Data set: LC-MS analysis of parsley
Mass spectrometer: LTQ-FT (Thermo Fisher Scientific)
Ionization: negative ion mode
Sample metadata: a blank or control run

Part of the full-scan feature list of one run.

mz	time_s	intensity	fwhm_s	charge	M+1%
690.931	29	1.0e3	48	-	-
614.158	31	1.0e3	40	-	-
552.742	36	8.7e2	23	-	-
614.149	36	6.8e2	22	-	-
552.764	61	8.6e2	36	-	-
614.165	67	1.1e3	24	-	-
614.176	85	9.9e2	24	-	-
690.949	85	9.6e2	51	-	-
614.166	95	8.4e2	17	-	-
690.905	110	9.5e2	40	-	-
552.725	110	9.1e2	33	-	-
690.921	113	9.3e2	35	-	-
614.149	120	1.0e3	55	-	-
1105.432	120	7.1e2	21	-	-
789.604	120	6.8e2	26	-	-
614.178	133	9.7e2	25	-	-
552.765	133	8.3e2	14	-	-
552.751	135	8.9e2	37	-	-
614.146	148	1.0e3	7	-	-
690.911	148	9.9e2	7	-	-
552.731	148	7.2e2	13	-	-
690.934	150	9.2e2	23	-	-
552.769	155	7.6e2	26	-	-
614.183	160	7.5e2	29	-	-
690.941	166	7.9e2	24	-	-
552.748	179	7.7e2	18	-	-
614.166	181	1.1e3	64	-	-
690.931	181	9.0e2	21	-	-
614.183	191	9.5e2	47	-	-
690.963	194	9.8e2	26	-	-
614.191	194	9.5e2	11	-	-
614.173	202	9.0e2	54	-	-
552.754	202	7.0e2	51	-	-
614.161	235	1.1e3	25	-	-
690.929	235	1.0e3	18	-	-
789.633	235	7.1e2	63	-	-
1381.833	235	7.0e2	43	-	-
614.181	240	8.8e2	13	-	-
690.951	240	8.5e2	18	-	-
614.150	258	1.1e3	10	-	-
